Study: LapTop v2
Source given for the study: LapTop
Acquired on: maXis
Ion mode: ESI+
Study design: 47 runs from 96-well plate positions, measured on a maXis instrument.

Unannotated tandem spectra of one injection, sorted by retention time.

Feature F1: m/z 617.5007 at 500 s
peakList <- data.frame(mz = c(99.052, 115.055, 133.100, 158.989, 161.128, 205.042, 222.956, 240.963, 242.962, 243.139, 279.143, 279.230, 291.076, 295.151, 303.154, 315.156, 317.177, 331.153, 333.168, 334.171, 335.181, 336.183, 348.223, 361.202, 361.239, 409.143, 411.149, 461.366, 475.354, 547.388, 601.023, 601.579, 604.670, 614.415, 615.439, 615.581),
  abundance = c(86, 70, 80, 76, 74, 82, 117, 123, 98, 110, 76, 96, 74, 70, 80, 68, 123, 117, 1000, 259, 130, 122, 95, 127, 104, 80, 76, 77, 84, 96, 80, 73, 89, 113, 207, 83))

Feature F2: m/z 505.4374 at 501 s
peakList <- data.frame(mz = c(111.052, 131.912, 184.889, 233.050, 251.129, 263.162, 309.167, 323.175, 372.741, 402.454, 425.358, 443.347, 445.292, 472.203, 484.782, 487.307, 499.898, 502.784, 503.381),
  abundance = c(654, 596, 673, 558, 865, 1000, 558, 558, 538, 577, 558, 538, 673, 577, 384, 519, 827, 365, 558))

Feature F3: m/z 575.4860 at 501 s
peakList <- data.frame(mz = c(60.951, 105.083, 135.085, 137.059, 153.090, 166.088, 166.111, 170.935, 187.113, 205.217, 231.151, 238.119, 286.938, 291.163, 292.162, 294.168, 301.229, 305.280, 309.257, 317.175, 319.187, 320.189, 321.202, 345.759, 366.159, 379.033, 412.218, 443.314, 493.397, 557.122, 559.438, 571.311, 572.376, 572.900, 573.414, 573.495),
  abundance = c(109, 111, 141, 119, 104, 114, 104, 111, 104, 104, 114, 119, 104, 106, 141, 119, 144, 121, 126, 344, 1000, 210, 129, 136, 109, 106, 116, 114, 109, 111, 126, 124, 146, 106, 207, 124))

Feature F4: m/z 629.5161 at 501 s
peakList <- data.frame(mz = c(115.109, 153.056, 158.967, 173.152, 185.135, 187.143, 193.145, 214.151, 232.195, 243.169, 265.970, 272.193, 301.149, 313.274, 325.187, 332.206, 345.197, 347.217, 348.196, 361.201, 373.216, 377.266, 389.224, 425.928, 443.314, 447.340, 503.347, 594.426, 609.099, 613.401, 615.417, 626.436, 627.411, 627.451, 627.751, 627.956),
  abundance = c(211, 185, 193, 552, 352, 174, 181, 178, 222, 207, 233, 204, 207, 181, 181, 230, 552, 326, 200, 374, 241, 193, 174, 189, 185, 218, 207, 178, 185, 185, 207, 300, 356, 1000, 352, 222))

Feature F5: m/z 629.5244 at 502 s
peakList <- data.frame(mz = c(73.951, 115.109, 152.088, 173.151, 185.135, 214.159, 226.951, 231.194, 233.110, 233.173, 234.127, 247.133, 249.883, 275.161, 289.281, 300.756, 313.201, 319.204, 328.214, 330.238, 333.174, 333.204, 345.207, 371.238, 387.264, 392.716, 411.367, 459.337, 488.328, 510.294, 559.398, 561.416, 594.911, 595.916, 610.514, 627.459),
  abundance = c(166, 306, 173, 404, 280, 372, 306, 264, 277, 228, 169, 163, 166, 182, 169, 235, 199, 225, 182, 166, 192, 169, 169, 303, 166, 166, 166, 202, 228, 163, 163, 280, 192, 176, 169, 1000))

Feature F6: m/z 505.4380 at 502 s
peakList <- data.frame(mz = c(76.068, 97.019, 129.993, 158.985, 166.983, 211.096, 221.172, 230.254, 232.144, 249.151, 257.905, 263.163, 289.135, 299.210, 316.390, 355.065, 367.252, 371.156, 395.887, 408.424, 413.184, 437.239, 449.942, 457.264, 458.677, 469.347, 473.211, 478.290, 482.465, 497.692, 502.436, 503.234, 503.310, 503.422),
  abundance = c(422, 688, 1000, 644, 933, 955, 644, 688, 1000, 800, 911, 822, 666, 688, 644, 822, 666, 911, 511, 578, 511, 688, 889, 511, 688, 422, 511, 844, 911, 622, 755, 800, 578, 511))

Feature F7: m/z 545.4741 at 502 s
peakList <- data.frame(mz = c(99.043, 109.064, 123.080, 124.112, 151.077, 155.142, 164.926, 191.106, 223.135, 229.115, 234.117, 235.136, 239.020, 239.125, 242.287, 256.212, 261.051, 261.148, 262.145, 263.156, 280.158, 289.142, 289.168, 289.198, 299.224, 305.177, 306.668, 349.133, 389.305, 475.363, 476.795, 477.364, 485.383, 499.343, 527.401, 543.397),
  abundance = c(81, 72, 98, 76, 103, 92, 105, 96, 74, 83, 107, 116, 70, 79, 100, 94, 83, 1000, 109, 74, 81, 70, 109, 111, 94, 107, 98, 72, 76, 87, 70, 74, 79, 92, 79, 100))

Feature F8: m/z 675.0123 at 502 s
peakList <- data.frame(mz = c(129.990, 167.107, 226.954, 260.165, 265.961, 311.167, 317.175, 319.191, 331.207, 337.096, 347.215, 365.133, 366.144, 391.250, 407.308, 409.152, 417.227, 418.231, 419.238, 421.269, 537.395, 562.010, 602.443, 629.470, 630.945, 640.443, 640.947, 641.449, 641.512, 641.944, 642.444, 652.448, 657.456, 671.491, 672.488, 673.477),
  abundance = c(63, 62, 166, 65, 165, 62, 107, 67, 75, 113, 70, 97, 93, 105, 83, 67, 287, 183, 67, 74, 74, 65, 74, 80, 63, 1000, 728, 375, 69, 146, 68, 88, 88, 142, 203, 726))

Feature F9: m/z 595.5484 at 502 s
peakList <- data.frame(mz = c(165.095, 176.146, 182.908, 188.935, 232.135, 233.133, 239.257, 253.102, 272.906, 283.265, 310.981, 313.173, 313.201, 315.171, 325.198, 338.243, 341.362, 409.357, 436.238, 436.952, 447.334, 457.319, 457.353, 490.500, 511.346, 520.279, 532.161, 539.416, 539.545, 551.308, 555.429, 592.422, 592.871, 593.367, 593.431, 593.499),
  abundance = c(308, 365, 314, 301, 231, 244, 231, 250, 269, 250, 301, 289, 263, 231, 353, 244, 237, 320, 256, 308, 308, 308, 295, 237, 231, 263, 276, 224, 269, 224, 269, 333, 256, 250, 1000, 295))

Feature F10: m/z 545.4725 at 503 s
peakList <- data.frame(mz = c(105.069, 107.050, 121.067, 126.044, 129.065, 134.099, 143.954, 152.080, 156.071, 158.103, 160.094, 163.115, 168.884, 170.831, 177.086, 190.092, 191.105, 193.120, 195.985, 209.878, 232.125, 243.169, 261.145, 262.147, 262.861, 263.156, 264.149, 272.803, 275.166, 289.177, 354.247, 391.305, 487.407, 507.354, 543.381, 543.485),
  abundance = c(48, 40, 41, 37, 43, 37, 38, 39, 45, 40, 39, 43, 37, 44, 42, 48, 47, 72, 54, 47, 44, 40, 1000, 231, 41, 38, 36, 41, 40, 51, 37, 41, 36, 37, 47, 41))

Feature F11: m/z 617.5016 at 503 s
peakList <- data.frame(mz = c(90.992, 121.102, 146.107, 168.941, 196.944, 205.047, 234.153, 239.170, 240.957, 244.125, 262.156, 264.272, 279.894, 287.159, 291.197, 307.185, 316.177, 332.887, 333.164, 333.204, 335.189, 335.216, 349.213, 359.184, 361.207, 385.232, 418.319, 434.091, 503.319, 555.596, 574.445, 594.885, 596.739, 614.437, 614.496, 615.431),
  abundance = c(130, 213, 126, 123, 111, 137, 128, 140, 185, 121, 166, 109, 109, 111, 137, 168, 119, 123, 1000, 197, 149, 130, 111, 109, 164, 123, 116, 119, 119, 128, 111, 119, 111, 130, 135, 325))

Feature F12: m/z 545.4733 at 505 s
peakList <- data.frame(mz = c(104.003, 105.073, 107.086, 109.099, 121.104, 133.945, 137.099, 144.103, 145.105, 147.918, 149.106, 151.077, 156.201, 179.147, 179.889, 195.146, 212.989, 215.860, 231.014, 232.956, 241.909, 249.891, 256.934, 258.125, 261.146, 262.150, 263.147, 271.085, 273.165, 275.171, 280.287, 289.160, 289.229, 291.191, 480.374, 543.433),
  abundance = c(18, 36, 50, 19, 20, 18, 23, 18, 38, 20, 21, 29, 18, 28, 21, 22, 23, 21, 19, 20, 19, 18, 22, 18, 1000, 188, 28, 24, 18, 19, 20, 34, 18, 25, 18, 31))

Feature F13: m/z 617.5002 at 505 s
peakList <- data.frame(mz = c(135.121, 151.899, 171.078, 223.101, 223.128, 233.132, 236.099, 249.113, 265.111, 267.164, 304.200, 309.213, 320.185, 331.150, 333.168, 334.169, 335.175, 343.216, 345.175, 346.210, 355.289, 360.179, 376.115, 405.342, 422.352, 481.678, 495.333, 516.397, 547.424, 549.702, 573.448, 595.735, 614.444, 614.536, 615.426, 615.502),
  abundance = c(176, 190, 176, 180, 180, 156, 153, 237, 142, 197, 146, 190, 149, 319, 1000, 404, 285, 153, 149, 180, 210, 204, 173, 156, 166, 153, 197, 197, 153, 170, 163, 146, 180, 278, 919, 207))

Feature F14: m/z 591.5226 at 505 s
peakList <- data.frame(mz = c(51.995, 55.959, 95.089, 105.064, 111.081, 140.945, 149.101, 149.176, 171.104, 175.112, 219.059, 239.099, 239.235, 243.939, 263.171, 275.183, 291.165, 305.982, 307.188, 308.192, 317.189, 318.169, 320.883, 333.000, 333.204, 334.209, 334.235, 365.124, 416.378, 473.932, 501.455, 518.446, 571.405, 588.436, 588.468, 589.438),
  abundance = c(124, 104, 95, 102, 104, 104, 140, 91, 100, 111, 97, 115, 100, 102, 113, 113, 104, 100, 1000, 152, 97, 93, 111, 134, 147, 106, 106, 102, 93, 93, 104, 93, 115, 165, 104, 522))

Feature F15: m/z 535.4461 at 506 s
peakList <- data.frame(mz = c(78.012, 129.986, 173.126, 189.118, 197.975, 234.130, 257.229, 261.105, 263.174, 265.801, 265.961, 277.175, 278.184, 288.105, 294.274, 341.307, 372.737, 396.999, 401.202, 434.325, 438.017, 464.337, 469.420, 470.360, 475.289, 480.244, 495.241, 499.814, 521.372, 522.763, 532.350, 532.400, 533.295, 533.392, 533.465),
  abundance = c(328, 328, 248, 365, 306, 255, 241, 212, 328, 255, 234, 1000, 219, 306, 212, 255, 168, 212, 175, 263, 197, 285, 277, 328, 263, 234, 190, 234, 248, 204, 226, 248, 496, 591, 306))

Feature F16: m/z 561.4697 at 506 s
peakList <- data.frame(mz = c(147.102, 173.150, 228.198, 235.126, 250.244, 251.126, 261.166, 262.247, 262.270, 275.124, 275.874, 279.147, 288.980, 292.163, 294.131, 301.174, 302.013, 302.181, 303.203, 304.222, 305.168, 306.066, 307.191, 333.215, 379.265, 405.928, 417.415, 475.337, 477.325, 491.379, 524.852, 558.386, 559.401, 559.432, 559.477, 559.509),
  abundance = c(200, 222, 260, 238, 254, 206, 211, 287, 303, 260, 216, 195, 287, 178, 233, 254, 243, 254, 314, 281, 319, 184, 330, 238, 238, 227, 178, 200, 243, 260, 211, 357, 1000, 395, 465, 352))

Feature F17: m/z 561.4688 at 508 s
peakList <- data.frame(mz = c(130.988, 170.174, 181.948, 184.893, 209.800, 223.093, 238.802, 242.850, 250.269, 262.244, 262.276, 263.169, 274.149, 275.123, 276.125, 277.140, 279.166, 282.098, 291.181, 295.233, 305.186, 315.188, 317.895, 348.251, 357.162, 369.125, 431.346, 484.931, 486.035, 517.420, 544.400, 558.427, 558.521, 559.393, 559.433, 559.520),
  abundance = c(566, 424, 333, 374, 424, 384, 414, 394, 384, 333, 384, 354, 404, 758, 343, 535, 586, 455, 697, 323, 475, 465, 435, 343, 384, 323, 394, 333, 515, 394, 404, 333, 525, 1000, 950, 626))

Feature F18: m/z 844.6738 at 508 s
peakList <- data.frame(mz = c(70.100, 173.121, 177.089, 221.116, 226.955, 304.978, 319.190, 386.236, 430.914, 486.921, 525.461, 544.720, 545.431, 559.367, 569.292, 588.445, 658.511, 668.566, 777.592, 778.608, 779.335, 782.547, 790.902, 807.039, 808.062, 815.604, 821.919, 822.541, 826.035, 840.563, 841.578, 841.662, 842.092, 842.464, 842.573, 842.648),
  abundance = c(329, 323, 400, 310, 1000, 400, 323, 316, 561, 361, 329, 361, 323, 355, 336, 316, 342, 316, 413, 381, 387, 316, 342, 348, 426, 329, 316, 348, 323, 413, 749, 568, 342, 329, 813, 419))

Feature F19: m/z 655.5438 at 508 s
peakList <- data.frame(mz = c(129.068, 147.117, 151.109, 165.130, 225.099, 226.943, 279.123, 303.206, 313.151, 318.225, 338.109, 339.736, 373.203, 373.701, 401.229, 402.236, 403.225, 411.356, 412.359, 453.381, 469.562, 513.402, 527.305, 585.437, 590.460, 600.535, 607.441, 651.933, 652.465, 652.558, 652.957, 653.479, 653.518, 653.526, 653.610, 655.545),
  abundance = c(135, 161, 146, 158, 200, 197, 155, 200, 141, 130, 127, 146, 197, 166, 1000, 220, 225, 186, 189, 144, 135, 130, 141, 130, 135, 155, 132, 183, 166, 141, 177, 758, 431, 200, 155, 338))

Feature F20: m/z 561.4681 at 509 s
peakList <- data.frame(mz = c(53.031, 145.100, 148.122, 158.962, 162.023, 177.097, 184.892, 187.070, 192.116, 196.925, 215.106, 218.087, 249.099, 249.121, 257.130, 261.108, 264.228, 274.139, 276.124, 277.142, 277.177, 279.159, 281.290, 291.157, 324.331, 350.185, 357.125, 374.821, 386.694, 433.873, 495.263, 499.383, 515.373, 545.417, 558.423, 559.390),
  abundance = c(391, 268, 275, 304, 261, 348, 261, 319, 297, 442, 304, 311, 254, 319, 268, 304, 319, 311, 406, 297, 268, 884, 311, 319, 283, 311, 283, 254, 362, 362, 290, 311, 442, 311, 420, 1000))

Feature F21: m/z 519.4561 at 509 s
peakList <- data.frame(mz = c(51.005, 109.060, 117.034, 133.104, 159.112, 165.133, 165.169, 193.087, 221.116, 230.284, 233.122, 235.130, 236.133, 237.139, 263.156, 265.163, 271.895, 284.129, 311.194, 340.305, 347.221, 353.400, 361.744, 439.979, 453.359, 456.367, 456.754, 458.698, 463.348, 471.343, 477.337, 478.394, 479.390, 501.460, 517.380, 517.538),
  abundance = c(71, 104, 74, 79, 96, 129, 114, 114, 74, 74, 96, 1000, 137, 94, 81, 109, 96, 96, 114, 102, 99, 129, 69, 76, 129, 122, 129, 122, 99, 71, 122, 86, 71, 79, 155, 89))

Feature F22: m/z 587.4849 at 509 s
peakList <- data.frame(mz = c(51.976, 57.915, 94.064, 109.083, 158.957, 159.110, 161.095, 175.065, 185.111, 190.966, 235.136, 249.154, 285.226, 295.052, 301.142, 301.188, 303.161, 304.142, 307.188, 307.240, 315.159, 317.173, 317.213, 318.174, 319.182, 331.179, 335.221, 337.928, 365.163, 417.817, 495.949, 501.367, 505.440, 585.410, 585.469, 585.905),
  abundance = c(93, 143, 112, 100, 133, 138, 88, 90, 126, 90, 116, 100, 104, 104, 283, 112, 188, 107, 257, 135, 97, 1000, 95, 325, 104, 159, 107, 124, 100, 104, 100, 112, 95, 311, 468, 109))

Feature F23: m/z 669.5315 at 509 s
peakList <- data.frame(mz = c(151.092, 158.969, 218.922, 223.096, 226.948, 235.159, 235.913, 255.233, 265.959, 309.065, 311.287, 314.942, 321.190, 329.163, 359.214, 361.195, 361.301, 362.190, 373.140, 387.218, 401.220, 401.951, 417.222, 418.232, 419.803, 453.309, 473.362, 493.477, 544.573, 610.489, 632.934, 666.476, 667.143, 667.477, 667.549, 667.780),
  abundance = c(273, 341, 329, 312, 903, 290, 267, 267, 307, 278, 341, 358, 369, 278, 477, 335, 284, 369, 335, 335, 488, 301, 880, 284, 278, 290, 273, 278, 273, 284, 278, 381, 301, 1000, 466, 301))

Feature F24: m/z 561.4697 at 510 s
peakList <- data.frame(mz = c(123.919, 147.085, 158.961, 171.117, 173.000, 179.065, 195.062, 207.078, 238.245, 250.111, 252.134, 277.139, 277.179, 279.155, 281.286, 289.192, 303.195, 305.167, 307.169, 307.193, 329.247, 335.220, 357.192, 370.344, 373.943, 392.711, 446.446, 479.363, 488.387, 493.365, 502.363, 513.375, 528.313, 557.444, 559.400, 559.475),
  abundance = c(164, 174, 266, 193, 179, 188, 193, 208, 261, 203, 169, 188, 299, 203, 198, 280, 222, 203, 159, 261, 169, 246, 203, 198, 179, 174, 188, 169, 169, 188, 193, 198, 179, 193, 1000, 266))

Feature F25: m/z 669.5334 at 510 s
peakList <- data.frame(mz = c(116.115, 123.075, 130.970, 185.181, 221.147, 226.951, 255.123, 265.957, 315.152, 317.178, 327.039, 382.345, 385.189, 387.254, 391.242, 415.212, 417.228, 419.174, 471.100, 494.395, 506.338, 561.395, 599.422, 608.543, 634.434, 638.442, 660.573, 665.457, 666.320, 666.470, 666.756, 667.213, 667.447, 667.484, 667.538, 669.543),
  abundance = c(210, 227, 253, 275, 206, 1000, 227, 313, 232, 206, 275, 210, 210, 240, 305, 210, 309, 210, 236, 215, 206, 270, 236, 240, 236, 227, 223, 339, 258, 330, 300, 223, 506, 567, 365, 704))

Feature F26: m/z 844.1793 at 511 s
peakList <- data.frame(mz = c(218.127, 226.950, 265.966, 295.154, 305.227, 363.927, 365.126, 367.049, 391.274, 418.922, 420.343, 430.923, 490.406, 499.408, 504.393, 564.358, 585.402, 606.049, 617.410, 679.525, 709.626, 775.544, 806.631, 811.598, 817.881, 823.544, 826.873, 835.657, 840.629, 841.463, 841.576, 841.682, 842.580),
  abundance = c(189, 263, 239, 185, 193, 189, 182, 216, 182, 185, 182, 208, 224, 205, 212, 185, 178, 182, 178, 178, 185, 232, 182, 216, 197, 208, 212, 243, 301, 266, 1000, 320, 645))

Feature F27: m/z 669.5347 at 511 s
peakList <- data.frame(mz = c(220.950, 226.950, 265.962, 283.267, 311.291, 315.163, 317.174, 318.174, 362.918, 364.751, 387.218, 401.930, 415.319, 417.222, 418.223, 428.306, 531.354, 531.396, 556.289, 605.440, 609.853, 637.738, 647.777, 651.714, 666.469, 666.808, 667.375, 667.476, 667.541, 667.744),
  abundance = c(361, 947, 562, 917, 385, 455, 426, 455, 331, 349, 420, 355, 574, 675, 379, 319, 355, 556, 337, 314, 325, 325, 367, 396, 408, 444, 349, 1000, 733, 396))

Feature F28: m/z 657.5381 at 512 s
peakList <- data.frame(mz = c(57.064, 126.026, 157.094, 173.151, 184.893, 233.034, 251.033, 252.978, 269.088, 293.972, 309.358, 325.997, 333.210, 345.191, 361.239, 368.265, 375.175, 377.229, 380.395, 399.214, 401.229, 402.235, 403.233, 479.367, 502.345, 503.304, 533.357, 561.446, 603.207, 652.318, 653.470, 653.517, 654.456, 654.499, 655.443, 655.508),
  abundance = c(27, 26, 24, 26, 26, 26, 25, 31, 28, 32, 24, 26, 24, 23, 28, 26, 24, 37, 30, 63, 1000, 270, 57, 26, 26, 31, 25, 25, 24, 24, 30, 39, 54, 66, 60, 54))

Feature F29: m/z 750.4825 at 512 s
peakList <- data.frame(mz = c(114.992, 133.175, 171.106, 183.098, 189.167, 205.108, 212.928, 251.075, 317.178, 331.148, 387.210, 404.949, 431.260, 471.142, 488.179, 555.207, 631.465, 639.274, 653.316, 654.326, 693.345, 694.362, 695.348, 696.351, 709.379, 710.383, 711.380, 712.376, 712.621, 713.409, 714.964, 720.473, 730.800, 745.485, 747.526, 748.551),
  abundance = c(81, 73, 86, 102, 81, 68, 80, 76, 72, 170, 79, 88, 69, 172, 69, 72, 72, 68, 89, 102, 219, 68, 236, 85, 1000, 535, 432, 298, 72, 98, 69, 68, 77, 68, 92, 94))

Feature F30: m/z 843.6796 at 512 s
peakList <- data.frame(mz = c(158.963, 194.091, 226.952, 265.956, 268.159, 291.699, 295.146, 302.956, 317.125, 341.173, 362.929, 430.917, 503.406, 564.451, 567.934, 610.860, 615.498, 620.229, 775.546, 779.580, 781.544, 804.548, 805.084, 807.478, 808.020, 809.536, 824.296, 824.348, 835.409, 838.188, 839.046, 840.104, 840.475, 840.581, 841.560, 841.743),
  abundance = c(449, 250, 663, 515, 250, 240, 240, 235, 250, 250, 291, 316, 337, 296, 245, 265, 245, 240, 276, 347, 255, 250, 240, 245, 255, 260, 260, 255, 342, 276, 321, 265, 255, 490, 1000, 255))

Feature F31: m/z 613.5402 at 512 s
peakList <- data.frame(mz = c(117.070, 125.057, 131.006, 131.079, 134.994, 161.062, 183.094, 201.110, 233.119, 235.125, 265.969, 267.164, 283.274, 297.255, 307.183, 318.181, 328.223, 329.205, 333.178, 337.196, 345.197, 359.219, 361.266, 365.158, 399.319, 409.504, 412.358, 417.352, 428.145, 475.781, 479.323, 598.158, 610.521, 610.914, 611.428, 611.464),
  abundance = c(440, 530, 390, 370, 480, 410, 500, 380, 390, 410, 390, 450, 1000, 370, 420, 370, 410, 850, 460, 370, 400, 390, 380, 530, 390, 370, 520, 410, 370, 460, 620, 620, 420, 480, 570, 990))

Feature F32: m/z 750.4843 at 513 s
peakList <- data.frame(mz = c(207.101, 209.132, 266.203, 315.061, 331.146, 333.055, 334.060, 387.210, 401.178, 418.225, 431.111, 447.163, 471.143, 487.184, 521.216, 613.471, 629.412, 631.431, 678.323, 685.427, 693.349, 694.354, 695.359, 696.340, 696.381, 709.378, 710.385, 710.452, 711.378, 712.383, 713.381, 724.461, 724.991, 746.527, 747.531, 748.535),
  abundance = c(54, 76, 61, 66, 121, 66, 53, 68, 96, 53, 63, 61, 84, 162, 59, 68, 69, 144, 60, 58, 263, 91, 129, 66, 55, 1000, 575, 140, 546, 322, 78, 55, 55, 79, 72, 97))

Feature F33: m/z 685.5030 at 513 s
peakList <- data.frame(mz = c(122.069, 129.985, 149.130, 191.105, 232.098, 267.111, 305.165, 311.219, 317.171, 333.221, 335.182, 336.055, 345.245, 363.255, 383.283, 384.284, 387.260, 401.231, 403.241, 404.248, 405.236, 406.224, 407.471, 415.210, 429.263, 430.260, 432.289, 490.349, 510.391, 590.350, 619.432, 654.475, 681.578, 682.459, 682.567, 683.475),
  abundance = c(153, 171, 153, 150, 141, 156, 147, 147, 274, 150, 144, 153, 159, 174, 177, 141, 191, 1000, 224, 218, 197, 150, 191, 147, 329, 209, 203, 144, 150, 147, 221, 150, 188, 153, 168, 274))

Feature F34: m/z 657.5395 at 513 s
peakList <- data.frame(mz = c(105.072, 129.988, 149.056, 162.917, 174.017, 187.110, 192.833, 213.012, 233.075, 233.123, 244.128, 261.145, 316.963, 317.168, 331.199, 349.165, 361.204, 384.062, 385.252, 391.215, 399.213, 400.047, 401.229, 401.986, 402.233, 403.247, 443.313, 456.884, 487.315, 545.356, 589.425, 623.453, 631.482, 654.432, 654.931, 655.486),
  abundance = c(51, 80, 44, 46, 45, 43, 44, 45, 68, 43, 56, 50, 46, 96, 42, 43, 50, 43, 65, 69, 95, 43, 1000, 46, 324, 57, 43, 56, 49, 66, 43, 43, 50, 89, 59, 135))

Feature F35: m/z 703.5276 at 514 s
peakList <- data.frame(mz = c(197.975, 226.951, 228.949, 261.144, 265.961, 269.196, 362.924, 365.133, 389.198, 417.220, 418.228, 419.234, 430.917, 447.274, 449.273, 478.353, 498.919, 546.413, 587.459, 607.393, 633.488, 663.422, 663.466, 669.467, 669.697, 669.966, 670.474, 670.612, 670.702, 670.974, 691.207, 691.861, 699.498, 699.792, 700.478, 701.499),
  abundance = c(84, 727, 101, 147, 92, 84, 246, 229, 126, 262, 90, 93, 299, 117, 85, 90, 103, 104, 95, 109, 107, 122, 117, 975, 98, 1000, 275, 145, 98, 133, 92, 95, 101, 93, 95, 675))

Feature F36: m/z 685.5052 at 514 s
peakList <- data.frame(mz = c(129.992, 226.957, 233.119, 245.189, 280.080, 317.192, 347.227, 349.265, 352.237, 362.245, 363.328, 401.230, 402.197, 402.232, 403.246, 405.226, 405.270, 406.223, 416.657, 427.245, 429.255, 429.300, 431.272, 433.254, 433.264, 443.306, 472.335, 596.030, 617.488, 620.036, 639.462, 654.443, 681.579, 682.509, 682.773, 683.492),
  abundance = c(93, 126, 113, 115, 100, 163, 94, 94, 91, 93, 107, 1000, 102, 317, 394, 118, 146, 107, 96, 124, 187, 126, 132, 122, 100, 93, 94, 122, 93, 115, 100, 94, 133, 107, 93, 172))

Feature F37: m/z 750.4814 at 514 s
peakList <- data.frame(mz = c(219.095, 226.950, 315.057, 317.044, 331.149, 332.144, 387.208, 409.225, 441.293, 448.158, 449.126, 487.173, 488.195, 492.296, 505.183, 521.216, 632.427, 637.295, 653.316, 655.335, 669.461, 685.421, 693.341, 693.437, 694.348, 695.354, 696.345, 709.378, 710.381, 711.375, 712.380, 713.384, 746.526, 746.576, 747.536, 748.510),
  abundance = c(43, 48, 44, 39, 102, 39, 60, 38, 44, 50, 42, 71, 46, 43, 53, 40, 46, 46, 90, 41, 57, 72, 224, 68, 110, 77, 49, 1000, 502, 512, 282, 47, 44, 39, 71, 71))

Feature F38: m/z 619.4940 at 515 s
peakList <- data.frame(mz = c(129.979, 163.071, 179.065, 207.101, 209.081, 210.081, 210.120, 211.147, 226.862, 239.188, 278.180, 293.175, 317.176, 333.172, 340.355, 351.200, 365.067, 367.239, 378.304, 383.255, 395.224, 496.395, 510.763, 549.393, 559.446, 570.055, 573.307, 575.389, 580.696, 582.413, 584.305, 585.878, 602.450, 602.484, 603.891, 617.439),
  abundance = c(240, 286, 234, 303, 1000, 234, 251, 228, 274, 314, 297, 257, 223, 257, 274, 223, 314, 263, 223, 251, 228, 251, 246, 491, 280, 228, 240, 240, 343, 240, 291, 297, 234, 269, 274, 868))

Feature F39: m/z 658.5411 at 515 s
peakList <- data.frame(mz = c(96.906, 115.870, 146.892, 173.156, 174.154, 185.133, 216.925, 219.091, 219.171, 226.949, 231.195, 242.100, 243.178, 255.158, 301.226, 317.174, 319.175, 345.208, 383.376, 388.850, 401.227, 402.233, 403.240, 411.355, 429.284, 485.345, 487.322, 503.344, 532.430, 589.451, 596.396, 607.383, 654.945, 655.471, 655.967, 656.477),
  abundance = c(83, 96, 96, 383, 116, 77, 119, 79, 88, 138, 159, 80, 87, 82, 116, 110, 93, 80, 79, 77, 1000, 295, 159, 100, 134, 88, 133, 111, 79, 87, 91, 117, 97, 257, 102, 108))

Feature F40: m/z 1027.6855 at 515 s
peakList <- data.frame(mz = c(112.946, 158.965, 208.110, 226.949, 243.098, 261.017, 265.966, 319.008, 347.172, 352.897, 362.236, 364.079, 365.136, 365.217, 365.232, 365.240, 366.135, 367.135, 368.131, 430.907, 431.910, 440.954, 615.962, 684.395, 685.429, 685.516, 686.425, 686.466, 687.435, 688.431, 857.894, 950.075, 957.795, 1013.450, 1023.555, 1025.668),
  abundance = c(36, 56, 50, 84, 83, 39, 66, 52, 34, 34, 61, 43, 1000, 34, 41, 39, 227, 118, 46, 50, 36, 34, 38, 36, 120, 41, 70, 50, 45, 45, 34, 36, 34, 35, 39, 38))
